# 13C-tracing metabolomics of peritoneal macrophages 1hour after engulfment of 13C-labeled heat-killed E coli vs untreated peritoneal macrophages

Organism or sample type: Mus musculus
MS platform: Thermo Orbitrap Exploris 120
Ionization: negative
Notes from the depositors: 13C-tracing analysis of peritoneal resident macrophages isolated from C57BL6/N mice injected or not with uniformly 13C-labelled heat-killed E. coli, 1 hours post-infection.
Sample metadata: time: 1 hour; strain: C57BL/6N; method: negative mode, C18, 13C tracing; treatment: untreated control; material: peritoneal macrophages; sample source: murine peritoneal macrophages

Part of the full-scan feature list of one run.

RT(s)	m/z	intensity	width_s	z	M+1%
106	395.148	8.1e4	2	-	-
106	247.072	4.2e5	1	-	-
106	483.152	4.1e5	1	-	-
106	253.047	3.1e5	1	-	-
106	301.202	1.8e5	4	-	-
106	168.067	1.5e5	1	-	-
106	321.192	1.4e5	1	-	-
106	527.250	8.9e4	2	-	-
106	149.061	9.6e5	1	-	-
106	229.145	9.3e5	4	1	14
106	201.113	7.3e5	4	-	-
106	261.134	7.0e5	3	1	14
106	189.077	4.7e5	2	-	-
106	263.186	1.5e5	1	-	-
106	369.132	1.2e5	2	-	-
106	97.029	1.1e5	8	-	-
106	510.183	1.1e5	1	-	-
107	115.076	7.4e5	3	-	-
107	519.149	7.2e5	1	-	-
107	255.124	4.9e5	12	-	-
107	101.024	4.4e5	14	-	-
107	261.098	3.9e5	7	-	-
107	181.087	3.4e5	4	-	-
107	247.119	3.0e5	6	-	-
107	348.130	2.0e5	2	-	-
107	391.234	2.0e5	2	-	-
107	380.051	1.9e5	4	-	-
107	129.019	1.9e5	10	-	-
107	321.111	1.7e5	2	-	-
107	396.151	1.7e5	2	-	-
107	247.082	1.7e5	3	-	-
107	261.171	1.6e5	5	-	-
107	217.072	1.5e5	6	-	-
107	427.234	1.1e5	4	-	-
107	175.061	1.1e5	3	-	-
107	439.174	1.0e5	2	-	-
107	471.260	9.4e4	2	-	-
107	547.113	9.1e4	1	-	-
107	403.197	6.8e5	16	-	-
107	228.161	5.7e5	1	-	-
107	271.155	4.4e5	16	-	-
107	391.197	4.3e5	5	-	-
107	115.040	3.7e5	10	-	-
107	268.983	3.7e5	1	-	-
107	297.098	1.9e5	6	-	-
107	466.193	1.6e5	4	-	-
107	294.065	1.4e5	1	-	-
107	356.016	1.4e5	4	-	-
107	392.156	5.6e5	2	-	-
107	359.135	4.7e5	5	1	19
107	406.172	3.3e5	2	-	-
107	379.153	2.6e5	2	-	-
107	157.051	2.0e5	9	-	-
107	163.076	2.0e5	5	-	-
107	286.138	1.5e5	8	-	-
107	209.085	1.2e5	1	-	-
107	461.112	9.8e4	2	-	-
107	343.176	8.8e5	3	1	18
107	365.137	5.6e5	2	1	24
107	305.124	5.5e5	3	-	-
107	141.092	1.9e5	2	-	-
107	175.080	1.7e5	4	-	-
107	316.185	1.7e5	4	-	-
107	508.204	1.2e5	4	-	-
107	235.137	1.1e5	1	-	-
107	362.154	1.1e5	2	-	-
107	256.236	1.0e5	9	-	-
107	228.096	9.8e4	1	-	-
107	357.228	9.4e4	2	-	-
107	417.249	8.8e4	3	-	-
108	197.082	4.7e5	4	-	-
108	498.290	4.6e5	1	1	36
108	262.096	3.8e5	2	-	-
108	334.114	1.5e5	3	-	-
108	377.022	1.4e5	5	-	-
108	452.178	1.3e5	7	-	-
108	433.172	1.1e5	7	-	-
108	125.061	1.0e5	2	-	-
108	355.213	1.0e5	1	-	-
108	377.182	9.6e5	2	1	18
108	319.176	8.0e5	3	1	14
108	329.124	5.4e5	9	-	-
108	339.003	4.4e5	5	-	-
108	447.224	3.5e5	7	-	-
108	300.044	3.1e5	5	-	-
108	307.095	2.9e5	3	-	-
108	169.051	2.5e5	2	-	-
108	291.145	2.4e5	4	-	-
108	464.214	2.1e5	2	-	-
108	293.080	2.1e5	3	-	-
108	209.082	1.6e5	8	-	-
108	353.032	1.6e5	3	-	-
108	113.024	1.5e5	8	-	-
108	393.132	1.3e5	4	-	-
108	349.106	1.2e5	3	-	-
108	254.112	1.0e5	2	-	-
108	449.276	8.4e4	1	-	-
108	300.098	8.1e5	5	-	-
108	227.093	6.8e5	6	-	-
108	450.198	6.1e5	2	1	27
108	249.153	5.3e5	2	-	-
108	211.098	4.8e5	9	-	-
108	303.109	4.7e5	5	-	-
108	89.024	4.4e5	9	-	-
108	389.145	3.8e5	4	-	-
108	406.136	3.6e5	2	-	-
108	243.087	3.5e5	8	-	-
108	353.137	3.5e5	2	-	-
108	273.171	3.3e5	6	-	-
108	315.109	3.2e5	6	-	-
108	167.071	3.0e5	8	-	-
108	380.156	2.5e5	3	-	-
108	448.307	2.4e5	1	-	-
108	379.117	2.3e5	2	-	-
108	276.054	2.3e5	5	-	-
108	505.138	2.1e5	2	-	-
108	307.140	2.0e5	3	-	-
108	281.088	1.9e5	4	-	-
108	177.092	1.8e5	5	-	-
108	420.151	1.8e5	5	-	-
108	447.260	1.8e5	7	-	-
108	155.002	1.7e5	48	-	-
108	436.183	1.7e5	6	-	-
108	450.162	1.6e5	6	-	-
108	519.245	1.5e5	4	-	-
108	378.141	1.4e5	6	-	-
108	367.153	1.3e5	2	-	-
108	462.162	1.1e5	3	-	-
108	155.071	8.9e5	7	-	-
108	195.103	7.4e5	3	-	-
108	362.970	6.1e5	1	-	-
108	302.073	5.9e5	6	-	-
108	318.980	5.7e5	1	-	-
108	423.179	3.9e5	2	1	36
108	255.160	3.2e5	3	-	-
108	139.076	2.3e5	7	-	-
108	325.148	1.7e5	2	-	-
108	137.061	1.6e5	6	-	-
108	376.125	1.5e5	4	-	-
108	394.172	1.5e5	3	-	-
108	545.261	1.5e5	5	-	-
108	320.099	1.3e5	2	-	-
108	345.239	1.2e5	1	-	-
108	337.106	8.8e4	2	-	-
109	286.082	4.3e5	5	-	-
109	201.150	2.5e5	3	-	-
109	311.113	2.4e5	7	-	-
109	332.180	2.2e5	5	-	-
109	118.927	2.0e5	7	-	-
109	153.056	1.7e5	6	-	-
109	327.109	1.6e5	5	-	-
109	267.073	1.4e5	5	-	-
109	199.061	1.3e5	4	-	-
109	392.120	1.3e5	2	-	-
109	335.127	8.9e4	2	-	-
109	461.203	2.1e5	7	-	-
109	464.178	2.0e5	4	-	-
109	377.218	1.7e5	5	-	-
109	193.087	1.6e5	7	-	-
109	118.918	1.4e5	4	-	-
109	307.065	1.1e5	2	-	-
109	305.161	9.4e5	6	1	22
109	199.134	8.9e5	3	1	15
109	445.244	7.9e5	2	1	22
109	401.182	7.8e5	6	1	21
109	301.096	6.7e5	5	-	-
109	433.208	4.9e5	8	1	24
109	508.240	4.0e5	2	-	-
109	403.161	3.4e5	6	-	-
109	447.134	3.4e5	1	-	-
109	287.080	3.1e5	5	-	-
109	321.156	2.6e5	3	-	-
109	281.139	2.5e5	4	-	-
109	111.045	2.4e5	12	-	-
109	563.180	1.9e5	2	-	-
109	93.021	1.9e5	39	-	-
109	421.208	1.8e5	6	-	-
109	269.176	1.5e5	4	-	-
109	420.187	1.3e5	3	-	-
109	441.176	1.3e5	2	-	-
109	449.239	1.2e5	6	-	-
109	437.158	1.2e5	3	-	-
109	444.142	1.1e5	2	-	-
109	452.214	9.0e4	2	-	-
110	277.051	8.3e5	5	-	-
110	389.218	4.1e5	6	-	-
110	321.081	2.6e5	5	-	-
110	481.221	2.0e5	2	-	-
110	73.029	1.9e5	9	-	-
110	372.175	1.9e5	5	-	-
110	438.198	1.9e5	3	-	-
110	478.193	1.7e5	5	-	-
110	301.103	1.6e5	5	-	-
110	281.122	1.4e5	4	-	-
110	407.192	1.3e5	2	-	-
110	503.214	1.0e5	4	-	-
110	165.092	9.9e4	3	-	-
110	194.049	9.8e4	8	-	-
110	275.114	9.6e5	3	-	-
110	368.977	5.6e5	1	-	-
